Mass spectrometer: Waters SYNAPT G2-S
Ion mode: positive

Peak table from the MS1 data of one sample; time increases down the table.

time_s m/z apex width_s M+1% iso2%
503 626.0779 8.9e3 17 - -
503 273.0174 8.8e3 24 - -
503 117.1023 8.6e3 24 - -
507 366.0577 1.3e5 16 - -
507 276.1439 1.0e5 16 12 3
507 258.1333 4.2e4 16 14 -
507 311.1597 3.4e4 12 - -
507 230.1384 2.9e4 16 - -
507 234.1486 2.8e4 12 - -
507 148.0967 2.1e4 21 - -
507 402.1253 1.6e4 21 - -
507 130.0862 1.4e4 30 - -
507 191.1389 1.3e4 34 - -
507 168.0437 1.1e4 16 - -
507 188.1391 9.2e3 29 - -
512 211.0688 1.2e5 14 - -
512 136.0618 1.1e5 17 - -
512 110.0714 6.6e4 14 - -
512 156.0768 2.7e4 14 - -
512 144.0655 1.7e4 17 - -
512 206.1019 1.2e4 25 - -
512 797.4129 1.1e4 21 - -
515 248.1491 3.4e6 17 11 1
515 189.0757 1.4e5 17 - -
515 276.0894 3.4e4 12 - -
515 617.3598 3.0e4 17 - -
515 103.0390 2.9e4 12 - -
515 145.0497 2.2e4 17 - -
515 294.1001 2.2e4 12 - -
515 407.2279 1.7e4 17 35 -
515 144.1020 1.2e4 22 - -
520 379.1200 5.3e4 12 - -
520 240.0536 4.5e4 17 - -
520 203.0525 4.0e4 22 - -
520 395.0937 3.1e4 12 - -
520 162.1126 2.6e4 14 - -
520 460.1671 1.9e4 17 - -
520 307.0431 1.5e4 22 - -
520 334.0927 1.5e4 17 - -
520 389.1312 1.3e4 12 - -
520 220.1175 1.2e4 26 - -
520 212.1046 1.1e4 17 - -
520 263.0731 1.1e4 17 - -
524 380.0946 4.0e5 17 11 8
524 364.1208 2.6e5 17 12 -
524 262.1284 8.4e4 17 - -
524 202.0686 4.9e4 17 - -
524 277.0893 4.9e4 22 - -
524 216.1229 3.1e4 21 - -
524 143.0313 2.4e4 17 - -
524 350.0665 1.5e4 17 - -
524 350.2276 1.2e4 37 21 -
524 134.0815 1.1e4 17 - -
524 162.0761 9.1e3 21 - -
524 260.1966 8.8e3 25 - -
529 204.1343 4.1e5 21 8 1
529 795.3629 1.4e5 25 - -
529 516.3123 9.1e4 16 - -
529 757.4063 7.2e4 33 - -
529 157.0971 4.9e4 21 - -
529 158.1289 2.5e4 21 - -
529 241.1545 1.9e4 68 16 -
529 190.1076 9.0e3 12 - -
533 457.1675 5.4e5 16 19 -
533 310.1154 4.4e4 16 - -
533 326.1104 4.1e4 16 15 8
533 354.1049 1.7e4 21 - -
533 413.1774 1.4e4 16 - -
537 186.1061 2.9e6 16 9 3
537 230.0959 1.3e6 16 9 4
537 127.0327 4.6e5 16 5 -
537 497.1381 4.6e5 16 - -
537 268.0517 3.1e5 21 9 10
537 481.1646 2.3e5 16 - -
537 495.1231 1.6e5 21 20 -
537 176.1283 1.0e5 16 - -
537 252.0776 8.0e4 16 11 -
537 184.0905 8.0e4 21 - -
537 479.1492 6.1e4 16 20 -
537 164.9885 4.1e4 21 - -
537 398.0941 3.8e4 16 20 -
537 180.9834 1.9e4 21 - -
537 229.0875 1.6e4 17 - -
537 297.1442 1.5e4 16 - -
537 436.0501 1.4e4 21 - -
537 224.0619 1.3e4 21 - -
537 245.1083 1.1e4 21 - -
537 208.0878 1.0e4 16 - -
537 149.0144 9.6e3 16 - -
537 392.0606 9.0e3 16 - -
537 228.0802 8.6e3 25 - -
541 245.1608 8.7e4 14 - -
545 203.1391 3.0e5 17 - -
545 160.0970 1.9e5 12 - -
545 100.0757 3.0e4 17 - -
545 369.2487 1.4e4 47 22 -
545 144.0656 1.4e4 17 - -
545 758.2192 1.2e4 35 69 60
545 832.2382 9.3e3 35 - -
550 283.0622 2.4e4 21 13 -
550 306.0072 9.7e3 17 - -
554 270.0637 1.6e5 17 8 5
554 417.2442 9.2e4 17 - -
554 252.0533 9.0e4 17 9 -
554 290.0092 5.4e4 17 10 11
554 326.0303 5.4e4 12 - -
554 241.9884 2.2e4 12 - -
554 510.1938 1.7e4 14 - -
554 204.0325 1.7e4 17 - -
554 143.0817 1.3e4 14 - -
554 138.0222 1.2e4 12 - -
559 241.0950 1.9e4 16 - -
562 272.9769 1.1e5 12 - -
566 308.0197 3.4e4 12 - -
566 126.0221 1.5e4 16 - -
566 201.9337 1.3e4 30 - -
571 363.9860 6.4e5 12 8 17
571 243.9441 1.3e5 12 - -
571 195.9774 8.6e4 14 - -
571 461.9619 4.2e4 12 - -
571 281.8995 3.6e4 12 - -
571 245.9419 2.2e4 12 - -
575 469.0955 1.6e5 17 16 -
575 507.0511 4.5e4 21 18 17
580 165.9668 3.3e5 17 - -
580 136.9403 1.4e5 22 2 12
580 236.9154 1.7e4 22 - -
580 530.8464 1.6e4 17 - -
580 486.8373 1.2e4 22 - -
583 176.8755 1.1e6 30 1 19
583 332.8938 9.0e4 17 7 24
583 234.9174 9.0e4 22 - -
583 372.8287 4.9e4 26 7 33
583 528.8481 3.8e4 17 - -
583 470.8049 2.9e4 26 - -
583 666.7590 2.8e4 17 19 61
583 568.7823 2.4e4 21 - -
583 430.8708 2.3e4 17 - -
583 804.6709 2.0e4 22 32 80
583 764.7370 1.8e4 17 - -
583 412.7631 1.7e4 33 - -
583 290.8831 1.4e4 22 - -
583 608.7163 1.3e4 30 - -
583 472.8034 1.2e4 22 - -
583 180.8717 1.2e4 30 - -
583 570.7808 1.2e4 22 - -
583 510.7400 1.2e4 30 - -
583 766.7337 1.2e4 17 - -
583 330.8183 1.1e4 30 - -
583 706.6943 1.1e4 26 - -
588 200.0683 8.3e4 16 - -
588 207.9882 3.6e4 12 - -
588 314.7869 2.5e4 42 - -
588 370.7529 1.6e4 16 - -
588 452.6979 1.6e4 16 - -
588 140.9948 1.4e4 16 - -
588 316.7854 9.1e3 37 - -
588 590.6097 8.9e3 21 60 73
588 454.6963 8.5e3 16 - -
592 162.1125 5.9e5 17 6 1
592 103.0391 3.9e4 17 - -
592 102.0915 1.1e4 21 - -
596 360.9953 2.3e4 12 - -
596 189.1234 2.1e4 12 - -
600 371.1120 2.5e4 12 - -
600 190.1437 2.1e4 14 - -
600 118.0865 1.0e4 17 - -
604 360.2009 1.2e4 17 - -
609 304.1750 5.2e5 14 - -
609 786.1620 2.5e5 14 - -
609 824.1180 1.6e5 14 - -
609 457.1372 1.6e5 14 - -
609 495.0929 1.3e5 14 - -
609 348.0696 6.0e4 14 - -
609 382.1057 1.3e4 22 - -
609 316.1754 1.0e4 26 - -
613 745.4176 1.7e5 14 - -
613 136.0619 1.3e5 17 - -
613 130.0500 8.0e4 17 6 -
613 250.0742 7.5e4 12 - -
613 134.0271 5.6e4 12 - -
613 556.2167 4.8e4 12 - -
613 386.1304 4.4e4 12 - -
618 359.2029 2.4e5 12 - -
618 110.0713 1.9e5 16 5 -
618 156.0768 9.2e4 17 7 -
618 422.1047 6.9e4 16 14 -
618 176.1030 4.6e4 12 - -
618 229.1547 3.8e4 16 - -
618 229.1184 1.3e4 16 - -
621 334.1855 1.1e6 17 - -
621 588.1883 2.0e5 17 25 11
621 236.0794 2.0e4 16 - -
621 459.1464 2.0e4 12 - -
621 203.1389 1.8e4 26 - -
625 290.1344 5.5e5 21 - -
625 161.0922 4.1e5 16 - -
625 215.1027 2.2e5 16 - -
625 248.1128 2.0e5 16 - -
625 273.1078 7.3e4 16 12 -
625 308.0916 2.8e4 16 - -
625 179.0484 1.8e4 12 - -
625 225.0869 1.7e4 17 - -
625 555.2322 1.1e4 21 - -
630 332.1697 1.5e5 17 16 -
630 146.1178 1.2e5 12 - -
630 347.0844 8.3e4 17 - -
630 291.1179 2.6e4 17 - -
630 309.1287 1.9e4 21 - -
630 227.0427 1.6e4 12 - -
630 147.0764 1.5e4 17 - -
630 208.0603 1.2e4 17 - -
634 290.1597 4.7e6 14 14 -
634 213.0756 1.9e5 17 - -
634 350.0835 4.2e4 14 12 -
634 288.2277 2.6e4 17 - -
634 176.1281 1.6e4 21 - -
634 216.0864 1.6e4 21 - -
634 144.1020 1.0e4 22 - -
639 160.1335 9.5e5 14 7 -
639 270.0638 1.2e5 17 - -
639 101.0598 9.0e4 14 - -
639 262.1283 7.5e4 14 - -
639 252.0534 7.1e4 17 - -
639 288.0743 4.8e4 17 - -
639 484.1062 1.6e4 21 - -
642 276.1437 1.4e6 14 11 -
642 334.1854 4.5e5 17 - -
642 189.1599 3.2e4 21 11 -
647 381.0785 4.8e5 25 11 8
647 296.0655 4.2e5 12 - -
647 560.0770 8.9e4 12 - -
647 236.9925 7.2e4 30 - -
647 578.3021 8.7e3 12 - -
651 258.1101 2.2e6 12 7 -
651 104.1073 1.2e6 12 4 -
651 348.0697 1.7e5 17 11 -
651 184.0734 1.1e5 17 - -
651 144.0657 8.2e4 17 - -
651 231.0975 4.7e4 12 - -
651 136.0619 4.0e4 17 - -
651 102.0551 1.5e4 12 - -
651 290.1829 1.3e4 30 - -
655 306.1545 1.1e6 12 - -
655 442.9640 1.2e5 12 - -
655 324.1283 7.1e4 16 12 -
655 162.0762 4.8e4 21 - -
655 145.0498 4.7e4 16 - -
655 342.1382 4.6e4 12 - -
655 274.0920 4.4e4 16 - -
655 426.9897 3.8e4 12 10 -
655 138.0551 3.8e4 12 - -
655 226.0709 2.9e4 21 - -
655 159.0767 2.7e4 16 - -
655 127.0390 2.0e4 16 - -
655 186.0761 1.9e4 12 - -
655 204.0865 1.7e4 12 - -
655 325.1128 1.7e4 25 - -
655 347.1554 1.3e4 21 - -
655 126.0551 1.3e4 12 - -
655 163.0603 1.2e4 21 - -
655 428.0357 9.9e3 17 - -
660 369.2124 7.8e4 17 19 -
660 357.2124 5.1e4 17 17 -
660 361.2076 3.3e4 12 - -
660 130.0501 1.9e4 12 - -
663 365.1049 1.3e6 17 11 3
663 305.0836 2.5e4 39 14 -
663 345.1267 2.0e4 17 - -
663 344.1461 1.8e4 17 - -
663 280.0922 1.4e4 22 - -
663 203.0525 1.2e4 21 - -
668 261.1445 9.6e5 12 - -
668 348.0699 8.3e5 17 - -
668 136.0619 3.9e5 17 - -
668 405.1467 5.3e4 17 - -
668 267.0448 2.0e4 17 - -
668 421.1207 1.4e4 21 - -
668 366.1298 1.1e4 12 - -
668 245.0629 1.1e4 17 - -
668 331.1104 1.0e4 25 - -
672 260.1712 5.9e4 21 11 -
672 633.0056 5.8e4 12 - -
672 615.1731 5.2e4 26 23 -
672 611.0234 4.4e4 12 - -
672 631.1471 3.9e4 21 25 -
677 128.9535 2.7e5 26 - -
677 164.9299 1.7e5 16 - -
677 216.9847 1.1e5 12 - -
677 186.9119 8.0e4 16 - -
677 104.9924 6.2e4 16 - -
677 260.9485 4.9e4 21 - -
677 186.9955 4.0e4 16 - -
677 292.9590 3.7e4 16 - -
677 398.9227 1.9e4 21 - -
677 268.9978 1.9e4 16 - -
677 250.9486 1.4e4 16 - -
677 480.9250 1.3e4 16 - -
677 124.9375 1.2e4 30 - -
677 353.0917 1.2e4 16 - -
677 562.9286 1.2e4 16 - -
681 316.9203 6.7e4 21 - -
681 274.9098 4.5e4 21 - -
681 234.9174 3.9e4 21 - -
681 340.8813 3.5e4 21 - -
681 446.8449 2.6e4 16 - -
681 380.8735 2.4e4 12 - -
681 356.9123 2.1e4 21 - -
681 422.8839 2.0e4 16 - -
681 552.8083 1.8e4 16 - -
681 438.9148 1.6e4 16 - -
681 486.8372 1.5e4 12 - -
681 462.8760 1.4e4 16 - -
681 504.8862 1.3e4 16 - -
681 408.1465 1.1e4 17 - -
681 544.8788 1.1e4 16 - -
681 586.8891 1.1e4 16 - -
681 568.8402 1.0e4 16 - -
681 610.8502 8.9e3 16 - -
681 144.9274 8.7e3 30 - -
690 274.9899 7.0e4 17 - -
690 256.9793 5.7e4 17 - -
690 142.9480 4.3e4 17 - -
690 401.2129 1.8e4 17 - -
690 206.9404 1.1e4 25 - -
693 191.0767 3.0e4 17 - -
693 234.9974 2.8e4 21 - -
693 120.9661 1.1e4 22 - -
693 354.1385 9.8e3 26 - -
698 380.0943 1.5e5 21 13 8
698 616.1494 6.8e4 21 - -
698 244.0790 4.5e4 17 - -
698 484.2745 2.2e4 34 29 -
698 777.3802 1.3e4 14 - -
702 364.1206 5.9e5 25 10 2
702 428.0355 3.8e5 17 - -
702 450.0170 1.6e5 17 - -
702 136.0618 6.9e4 17 - -
702 324.0447 3.6e4 21 - -
702 426.9897 2.3e4 30 - -
707 259.1285 1.2e5 12 - -
707 277.1391 1.1e5 12 - -
707 213.1232 1.0e5 12 - -
707 130.0863 3.9e4 21 - -
707 594.2969 1.3e4 12 - -
707 684.1997 1.1e4 60 51 -
707 246.0796 8.8e3 21 - -
711 324.1285 6.7e5 13 11 -
711 342.1388 5.0e5 21 11 2
711 306.1179 4.3e5 18 11 -
711 288.1073 2.4e5 13 - -
711 162.0761 1.3e5 18 - -
711 180.0867 9.4e4 18 - -
711 144.0656 7.7e4 18 - -
711 270.0968 6.4e4 13 - -
711 222.0971 6.3e4 21 - -
711 184.0733 5.7e4 18 - -
711 204.0864 4.7e4 21 - -
711 156.0655 4.0e4 13 - -
711 240.0862 3.7e4 13 - -
711 126.0548 2.4e4 18 - -
711 186.0762 1.6e4 16 - -
711 145.0497 1.6e4 25 - -
711 214.1072 1.3e4 16 - -
711 138.0548 1.3e4 21 - -
711 232.1177 1.0e4 30 - -
714 283.0185 1.3e5 13 - -
714 702.1249 6.9e4 21 - -
714 457.1667 6.3e4 16 - -
714 112.0506 6.1e4 16 - -
714 265.0079 4.2e4 21 - -
714 130.0500 4.1e4 16 - -
714 305.0002 1.2e4 21 - -
714 710.3559 8.7e3 26 - -
720 826.2222 9.5e4 14 - -
720 349.0698 3.7e4 30 - -
723 152.0569 9.6e5 18 - -
723 148.0606 1.7e4 18 - -
728 239.1501 1.7e5 14 - -
728 422.2228 6.6e4 17 20 -
728 180.0771 4.6e4 14 - -
728 664.0403 3.2e4 30 - -
728 130.0862 2.7e4 21 - -
728 568.1844 1.3e4 17 - -
732 428.0354 2.7e5 17 11 -
732 745.1979 2.2e4 12 - -
732 833.3994 1.1e4 21 - -
732 108.0445 8.6e3 17 - -
737 508.0013 2.3e5 16 11 -
737 283.0186 1.9e5 16 - -
737 136.0617 4.7e4 21 - -
737 529.9820 3.6e4 16 - -
737 298.9923 2.9e4 21 - -
737 664.7828 2.9e4 30 78 -
737 127.0390 1.9e4 16 - -
737 273.1083 1.0e4 25 - -
741 471.1803 8.7e3 21 - -
745 427.0940 5.1e4 25 - -
745 298.0520 2.3e4 21 - -
745 270.0647 1.9e4 13 - -
